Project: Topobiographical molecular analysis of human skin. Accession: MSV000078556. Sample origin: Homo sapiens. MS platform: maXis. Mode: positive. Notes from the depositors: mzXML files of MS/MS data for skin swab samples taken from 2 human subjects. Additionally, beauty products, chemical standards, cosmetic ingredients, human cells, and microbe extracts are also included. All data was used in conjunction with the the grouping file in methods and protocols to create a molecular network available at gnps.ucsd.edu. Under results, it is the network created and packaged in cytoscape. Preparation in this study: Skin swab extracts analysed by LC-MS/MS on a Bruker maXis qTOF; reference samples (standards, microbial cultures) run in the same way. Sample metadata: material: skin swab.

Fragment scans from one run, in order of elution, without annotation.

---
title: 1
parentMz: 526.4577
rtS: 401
masses: [133.086,161.123,177.112,183.211,199.123,221.138,265.164,271.264,309.189,315.288,327.201,509.405,510.407,511.407]
heights: [23,5,21,7,4,17,7,10,5,12,50,100,35,8]

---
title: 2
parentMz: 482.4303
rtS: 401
masses: [133.086,177.112,178.116,183.212,221.137,239.148,265.165,271.268,283.174,284.175,301.219,315.286,359.309,360.318,450.282,465.376,466.381,467.385]
heights: [20,19,4,8,11,6,9,4,52,7,5,7,5,4,4,100,21,6]

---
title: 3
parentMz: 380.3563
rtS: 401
masses: [113.132,132.006,133.085,134.096,151.093,158.961,178.117,195.122,196.129,213.220,257.166,258.251,270.193,274.165,275.262,287.146,336.327,341.202,349.248,363.310,364.313,377.336]
heights: [9,8,23,8,10,8,12,49,18,15,8,8,8,10,8,9,8,8,10,100,31,8]

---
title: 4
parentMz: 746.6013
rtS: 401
masses: [133.086,161.120,175.100,177.112,183.210,221.138,265.165,271.262,309.189,315.286,316.289,337.114,353.215,397.233,485.310,547.331,548.329,685.507,729.536,730.537,731.544,743.443]
heights: [32,5,6,23,11,13,9,10,7,15,7,5,6,6,6,15,7,5,100,45,11,5]

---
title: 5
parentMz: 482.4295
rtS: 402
masses: [133.086,177.113,183.208,184.209,195.124,199.125,221.140,227.239,265.162,271.262,279.246,283.175,284.177,285.185,315.296,450.294,450.785,465.378,466.383,467.388,468.402]
heights: [43,23,5,5,8,5,8,4,11,11,4,76,14,7,5,5,6,100,33,7,5]

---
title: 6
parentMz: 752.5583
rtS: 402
masses: [95.045,104.110,110.108,121.063,133.103,145.105,195.002,363.140,365.132,389.202,398.248,427.022,438.163,464.134,579.317,614.341,707.512,731.546,732.531,748.571,749.568,750.574]
heights: [19,24,19,24,23,20,18,22,30,18,19,19,18,18,19,19,32,34,33,60,100,24]

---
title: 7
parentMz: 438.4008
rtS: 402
masses: [102.067,111.118,127.150,133.086,143.038,148.958,155.099,177.113,183.210,188.101,195.122,221.137,228.249,239.149,240.155,300.171,318.193,340.739,346.674,421.352,422.357,423.435]
heights: [4,5,6,35,4,4,5,11,10,5,5,5,6,75,9,5,4,5,4,100,29,4]

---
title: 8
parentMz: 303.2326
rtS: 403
masses: [117.017,145.087,146.088,201.149,219.154,253.246,271.974]
heights: [13,100,5,11,5,5,4]

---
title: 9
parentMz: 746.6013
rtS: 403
masses: [117.088,133.085,158.077,161.119,177.114,178.115,205.140,221.136,223.155,263.150,265.168,309.189,315.284,398.240,441.257,444.103,547.334,548.337,729.536,730.542,731.542,742.804]
heights: [8,26,8,8,16,9,7,10,7,7,9,10,11,8,7,10,20,8,100,30,7,7]

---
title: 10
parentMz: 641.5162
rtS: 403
masses: [133.086,177.112,183.207,184.216,221.138,265.164,271.266,284.175,309.191,315.291,315.301,325.198,326.200,337.105,338.108,339.113,341.170,342.177,415.259,441.260,459.278,597.455]
heights: [9,20,9,5,21,6,6,6,7,6,5,88,28,100,32,11,23,7,6,6,18,13]

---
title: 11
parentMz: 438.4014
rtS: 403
masses: [113.131,133.086,151.095,177.112,183.210,221.140,239.149,240.154,406.256,421.351,422.352,423.360]
heights: [4,15,7,7,5,11,63,15,6,100,26,7]

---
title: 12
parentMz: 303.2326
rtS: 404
masses: [89.024,135.028,145.086,146.088,173.080,173.137,191.094,201.150]
heights: [7,6,100,8,12,4,5,23]

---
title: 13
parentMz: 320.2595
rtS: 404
masses: [145.085,146.089,147.086,173.080,201.149,202.153,229.142,247.150,303.215,318.206,318.706]
heights: [100,14,5,5,51,8,7,4,4,21,9]

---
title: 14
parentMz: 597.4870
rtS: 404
masses: [133.086,134.088,142.081,175.094,177.112,183.209,221.137,227.239,239.146,271.263,273.284,309.191,315.287,327.201,371.233,372.226,415.255,416.256,421.367,465.382,509.401,561.371]
heights: [100,32,15,20,85,21,28,18,17,51,17,36,73,28,25,22,82,22,18,19,24,15]

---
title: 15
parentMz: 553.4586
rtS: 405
masses: [113.133,127.149,131.072,133.087,177.112,183.212,184.213,221.138,239.149,265.162,271.263,283.173,309.185,315.286,316.289,327.202,359.320,371.225,372.226,373.226,383.168,421.355]
heights: [18,19,17,98,64,14,12,31,10,15,23,17,13,16,8,22,10,100,14,11,10,8]

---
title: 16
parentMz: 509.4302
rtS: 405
masses: [105.070,127.071,129.069,132.075,133.087,161.124,175.104,177.112,183.210,221.136,234.160,239.153,261.157,271.259,283.179,315.293,316.298,327.202,328.206,359.327,422.347,465.388]
heights: [10,9,10,10,38,10,11,56,13,16,9,16,10,24,13,11,10,100,24,10,10,13]

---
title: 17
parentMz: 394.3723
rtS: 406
masses: [133.084,151.099,177.110,195.123,196.127,377.326,378.328]
heights: [11,6,5,100,7,42,8]

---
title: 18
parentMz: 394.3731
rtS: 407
masses: [107.069,127.150,133.086,151.096,177.111,195.123,196.126,377.326,378.328]
heights: [4,5,18,6,9,100,13,76,18]

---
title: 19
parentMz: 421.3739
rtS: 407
masses: [113.135,124.083,126.136,127.148,129.015,133.087,135.107,141.090,142.171,177.110,183.212,195.121,222.969,227.236,232.053,235.266,239.147,240.154,294.142,315.286,325.344,395.740]
heights: [7,7,7,7,7,47,7,7,7,19,8,16,12,8,7,8,100,31,9,13,9,9]

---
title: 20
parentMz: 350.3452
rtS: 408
masses: [99.115,111.118,127.147,131.083,133.084,151.096,152.096,153.100,158.988,160.990,233.075,275.223,312.030,329.196,333.301,334.303]
heights: [4,4,6,4,14,100,15,5,4,4,4,5,4,4,29,8]

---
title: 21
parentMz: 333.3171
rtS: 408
masses: [105.033,106.038,122.073,129.067,133.086,134.093,135.041,145.100,149.060,150.060,151.097,152.098,185.094,199.142,217.197,219.966,244.172,260.172,272.115,297.247,298.173,313.148]
heights: [19,11,8,9,22,10,9,9,100,37,50,9,10,9,9,9,9,13,8,8,9,11]

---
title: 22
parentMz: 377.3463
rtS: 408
masses: [89.059,95.954,107.074,124.966,127.006,133.087,134.088,151.098,153.016,169.046,177.113,179.124,190.124,195.122,196.131,207.987,214.876,251.213,311.188,315.291,344.250,348.208]
heights: [7,8,7,7,7,40,13,15,7,7,40,8,7,100,17,11,7,7,7,7,8,8]

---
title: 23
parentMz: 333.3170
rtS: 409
masses: [83.038,104.986,105.034,106.040,133.087,135.090,141.173,149.059,150.063,151.098,152.090,237.151,239.124,289.198,300.192]
heights: [6,5,10,5,10,6,6,100,14,42,6,5,5,6,7]

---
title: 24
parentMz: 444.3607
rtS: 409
masses: [128.057,149.127,181.101,186.094,191.104,191.176,196.128,218.206,229.197,258.187,261.145,271.240,281.253,317.204,332.226,333.217,364.194,412.314,421.796,424.347,442.051,442.388]
heights: [34,38,34,38,34,38,36,39,39,34,34,38,39,34,34,36,36,39,36,58,34,100]

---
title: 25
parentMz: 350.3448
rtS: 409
masses: [107.066,113.108,113.131,119.017,121.966,127.146,133.000,133.084,135.127,148.970,150.942,151.097,152.102,153.097,183.209,219.082,230.146,231.152,271.263,311.247,333.299,334.302]
heights: [6,7,9,5,5,7,6,25,5,5,5,100,15,6,5,5,5,5,5,5,48,8]

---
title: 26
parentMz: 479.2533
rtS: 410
masses: [133.085,177.111,195.122,239.151,271.257,283.173,284.180,399.309,400.302,465.376,466.379]
heights: [11,8,6,5,4,64,5,18,5,100,10]

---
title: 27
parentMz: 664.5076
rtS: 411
masses: [93.068,109.105,117.088,161.134,185.145,192.161,215.927,225.103,259.080,317.197,353.177,354.174,365.135,372.820,437.722,458.395,524.809,538.765,599.752,644.484,660.510,662.518]
heights: [30,33,33,31,30,34,31,31,33,31,37,43,100,41,34,31,34,37,31,37,39,54]

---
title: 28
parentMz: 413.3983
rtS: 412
masses: [105.070,115.055,119.086,121.100,131.085,157.131,159.115,161.130,163.150,183.186,189.172,199.152,215.150,215.174,227.181,247.244,256.214,257.182,269.226,355.327,395.368,396.374]
heights: [15,10,27,11,22,11,38,18,19,11,11,18,12,12,16,12,16,15,14,12,100,32]

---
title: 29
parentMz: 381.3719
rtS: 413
masses: [97.099,105.069,117.062,145.103,148.121,153.173,159.117,161.129,168.999,178.098,178.985,213.160,242.200,253.189,255.210,259.241,264.271,272.240,273.254,307.216,313.286,361.686]
heights: [57,100,62,90,60,60,88,67,60,64,60,100,62,69,67,57,60,69,88,60,62,64]

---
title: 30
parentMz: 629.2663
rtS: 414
masses: [102.069,105.036,164.081,183.095,249.162,293.035,306.254,312.279,333.187,337.099,338.112,365.138,410.245,411.374,413.368,429.368,479.344,503.296,541.316,570.387,613.424,624.461]
heights: [60,70,100,51,56,53,58,49,58,86,77,88,51,58,58,51,81,51,70,63,51,63]

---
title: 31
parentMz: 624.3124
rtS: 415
masses: [105.034,153.126,159.106,163.075,164.077,190.034,209.118,214.163,221.114,334.903,337.102,337.204,338.110,369.136,423.291,427.179,427.363,436.321,473.247,607.319,607.456,616.339]
heights: [36,7,8,100,13,7,8,9,11,8,13,8,7,10,7,13,8,9,8,8,8,8]

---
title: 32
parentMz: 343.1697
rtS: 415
masses: [104.905,105.034,106.037,117.068,121.098,132.103,155.108,156.118,156.799,159.119,162.822,163.075,164.078,208.078,217.135,241.238,257.268,285.138,305.239,310.098,311.261,324.365]
heights: [5,38,12,6,5,8,6,6,6,5,8,100,14,6,6,6,5,6,5,6,6,8]

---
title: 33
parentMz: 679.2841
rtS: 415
masses: [124.081,227.129,337.104,338.107,365.136,366.139,367.142,518.430,607.245,677.473]
heights: [5,4,67,15,100,19,9,6,4,16]

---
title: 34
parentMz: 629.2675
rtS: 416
masses: [131.087,133.096,154.095,163.076,163.129,164.077,165.081,196.101,232.120,255.221,261.111,269.037,283.164,327.107,329.272,337.107,409.129,464.391,483.274,490.245,507.187,611.444]
heights: [38,35,35,100,37,35,40,37,37,49,83,35,38,34,35,43,85,35,37,35,38,46]

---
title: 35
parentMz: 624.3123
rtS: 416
masses: [105.035,162.003,163.075,164.081,221.115,295.187,295.231,301.216,337.102,369.135,410.354,427.171,427.358,428.182,435.332,445.354,602.575,605.845,611.378,614.918,620.436,621.425]
heights: [39,6,100,12,14,7,6,7,15,26,6,8,9,10,7,9,7,6,7,6,6,8]

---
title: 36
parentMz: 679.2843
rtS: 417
masses: [105.070,337.104,338.111,356.285,362.233,365.137,366.138,367.140,440.990,477.244,677.477]
heights: [4,67,8,7,5,100,32,6,4,4,12]

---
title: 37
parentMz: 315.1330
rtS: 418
masses: [105.033,106.036,129.089,132.052,149.061,149.135,150.063,151.064,192.189,203.050,220.013,245.189,269.053,312.368,313.151,313.273,313.368]
heights: [43,7,9,8,100,7,20,7,9,7,8,7,9,6,8,8,5]

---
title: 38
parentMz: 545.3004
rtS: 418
masses: [110.973,143.076,143.107,165.060,177.115,237.164,247.057,265.089,273.186,282.181,284.172,289.212,293.144,315.065,317.190,330.200,465.379,466.407,484.297,513.189,543.332,543.483]
heights: [64,54,56,64,62,62,56,69,100,56,56,62,64,59,59,64,59,62,56,62,90,82]

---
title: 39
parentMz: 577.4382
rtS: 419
masses: [123.044,134.109,157.101,245.105,267.161,268.160,285.173,286.174,303.184,304.184,337.096,352.264,397.346,398.350,415.362,416.350,495.373,496.384,497.373,513.380,539.924,575.413]
heights: [8,8,13,9,40,13,38,16,57,17,12,8,100,31,18,9,66,16,13,8,8,65]

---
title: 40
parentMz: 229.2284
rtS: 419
masses: [95.085,97.101,101.059,103.076,107.085,109.103,112.119,117.091,123.118,125.095,125.131,131.105,135.116,139.109,145.120,149.135,153.124,159.136,167.140,173.151,191.179,209.192]
heights: [29,31,27,100,26,36,34,89,36,49,31,71,28,37,46,51,33,66,27,34,35,45]

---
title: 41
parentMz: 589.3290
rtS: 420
masses: [142.940,229.010,239.084,333.202,337.109,362.796,371.295,380.306,387.321,424.753,441.332,469.357,485.361,501.375,509.335,510.335,528.336,529.344,546.359,551.357,569.364,570.364]
heights: [54,28,37,31,97,27,69,31,31,27,48,85,33,28,45,38,31,40,71,100,75,35]

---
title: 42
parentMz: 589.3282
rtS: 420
masses: [125.097,127.989,131.085,142.943,278.954,282.133,299.132,303.183,327.186,337.103,362.295,368.262,371.800,380.306,442.319,470.349,485.335,487.335,546.376,551.363,569.320,574.346]
heights: [35,35,32,38,33,55,41,52,35,100,33,42,35,33,33,48,36,33,49,46,36,33]

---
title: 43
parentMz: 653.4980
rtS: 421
masses: [133.087,337.105,338.109,339.120,365.136,644.943]
heights: [7,100,16,10,8,4]

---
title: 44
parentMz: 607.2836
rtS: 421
masses: [105.034,106.036,123.119,150.061,163.075,164.079,215.057,221.119,223.148,239.118,267.120,267.155,338.102,365.127,391.343,427.347,445.369,446.380,526.428,531.389,593.865,600.917]
heights: [28,8,8,7,100,14,10,11,7,8,16,11,9,8,8,8,24,14,25,9,9,8]

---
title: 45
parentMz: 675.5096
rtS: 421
masses: [163.077,216.155,332.154,337.106,338.101,365.137,467.314]
heights: [8,4,6,42,7,100,5]

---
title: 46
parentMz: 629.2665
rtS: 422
masses: [106.040,133.086,163.075,177.118,261.112,265.162,329.304,337.109,338.110,353.229,371.794,409.119,411.366,421.244,429.369,524.830,525.341,525.824,622.935,623.442,625.924,627.306]
heights: [32,68,55,57,69,37,26,64,33,32,29,25,29,28,52,27,33,26,100,45,32,53]

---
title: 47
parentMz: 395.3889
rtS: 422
masses: [91.055,117.070,130.078,131.085,133.085,135.105,142.079,145.099,159.119,195.122,196.126,201.162,213.165,215.174,241.195,247.240,255.213,272.286,311.051,377.327,378.328,393.353]
heights: [10,11,11,18,29,13,13,15,18,100,12,8,10,9,18,11,19,8,8,51,20,10]

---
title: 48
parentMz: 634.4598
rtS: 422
masses: [107.058,133.086,155.086,177.109,221.132,243.148,245.229,271.155,275.214,317.187,337.103,417.291,524.831,622.947,623.456,631.063,631.241,631.446,631.949,632.231,632.456,632.938]
heights: [11,30,11,15,16,11,12,12,13,15,43,13,13,12,15,12,37,69,100,15,65,20]

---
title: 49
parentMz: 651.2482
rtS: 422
masses: [95.085,183.108,221.162,229.143,273.018,311.296,315.838,337.105,338.108,339.112,347.274,436.230,524.831,575.418,612.898,628.637,631.432,631.487,640.452,644.971,646.525,649.417]
heights: [4,4,4,4,4,5,4,100,23,10,5,5,5,6,4,4,4,4,5,8,4,8]

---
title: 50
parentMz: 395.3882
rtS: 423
masses: [95.083,105.069,119.084,131.085,133.101,145.101,147.116,151.149,157.102,159.116,161.133,173.133,195.124,227.178,241.194,247.241,255.214,275.276,289.289,301.286,315.302,377.325]
heights: [23,53,27,32,40,79,55,25,32,81,35,41,100,21,29,21,62,23,31,23,20,98]

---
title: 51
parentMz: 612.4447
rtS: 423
masses: [133.088,163.182,177.110,206.247,272.053,337.103,338.105,377.210,378.230,395.366,396.367,437.186,531.388,532.391,597.320,600.931,601.914,603.394,609.433,609.939,610.442,610.933]
heights: [25,14,29,13,13,17,20,13,14,100,39,14,71,33,15,29,16,25,82,58,64,17]

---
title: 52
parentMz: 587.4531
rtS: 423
masses: [117.089,121.096,133.086,134.089,144.077,245.074,333.180,371.232,409.340,411.367,472.789,487.080,509.392,548.310,554.501,569.307,578.906,579.408,579.905,581.880,584.471,585.430]
heights: [22,23,58,21,24,22,27,24,22,27,25,25,33,23,22,22,66,100,35,27,23,33]

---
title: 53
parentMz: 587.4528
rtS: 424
masses: [115.083,117.092,122.062,124.078,133.083,160.048,221.137,258.178,296.185,307.253,311.103,337.114,367.160,378.215,411.365,511.074,513.374,528.879,549.880,578.915,579.411,581.881]
heights: [35,46,30,36,54,28,52,31,31,37,28,42,33,34,43,33,29,31,30,95,35,100]

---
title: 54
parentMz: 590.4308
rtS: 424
masses: [88.101,102.070,113.135,133.086,146.096,177.109,197.127,252.007,252.168,333.192,337.096,338.116,354.253,412.366,578.905,579.413,579.914,581.381,587.422,587.924,588.426,588.928]
heights: [9,11,10,13,10,19,9,10,9,13,12,12,9,13,33,43,19,17,64,100,39,14]

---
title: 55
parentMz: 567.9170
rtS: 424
masses: [103.893,117.089,124.081,133.086,155.106,261.113,333.182,361.724,371.225,471.821,525.289,556.901,557.395,557.893,559.379,559.884,565.315,565.352,565.411,565.817,565.914,566.409]
heights: [6,8,6,15,5,9,7,6,7,5,6,28,15,13,15,24,7,7,100,6,62,26]

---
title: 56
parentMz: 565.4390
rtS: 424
masses: [102.067,111.072,133.086,177.108,212.093,288.907,304.948,333.192,421.236,447.233,450.532,458.788,519.510,548.403,556.821,556.892,557.402,557.900,558.392,559.372,559.873,563.342]
heights: [14,13,69,25,16,13,13,21,20,14,17,25,14,15,21,100,68,22,23,25,29,21]

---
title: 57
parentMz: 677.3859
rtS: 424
masses: [163.075,337.103,338.111,365.136,366.141,367.141,557.406,675.434,675.480]
heights: [13,33,9,100,13,4,8,5,6]

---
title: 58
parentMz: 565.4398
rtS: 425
masses: [124.083,127.143,132.079,133.085,135.102,166.088,177.113,242.909,326.205,333.184,419.214,478.221,520.004,535.383,556.774,556.895,557.399,557.895,559.373,559.880,560.864,563.352]
heights: [14,13,12,52,12,12,16,14,16,19,20,13,13,22,13,95,100,39,44,19,13,15]

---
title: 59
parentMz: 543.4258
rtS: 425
masses: [89.067,102.068,133.086,149.093,177.112,218.103,231.176,276.158,285.279,320.171,333.186,337.104,498.491,501.371,510.012,519.007,527.374,534.881,535.391,535.888,537.360,537.859]
heights: [11,14,24,11,26,13,12,18,12,13,13,19,13,13,16,15,14,100,67,22,63,20]

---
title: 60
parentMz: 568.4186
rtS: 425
masses: [102.065,108.044,117.091,124.082,133.087,134.091,157.083,177.113,211.115,252.086,285.281,341.290,377.207,458.784,556.904,557.866,557.901,559.376,559.870,565.407,565.911,566.411]
heights: [11,12,15,20,14,17,11,30,11,11,15,12,13,20,45,12,30,18,17,100,94,91]
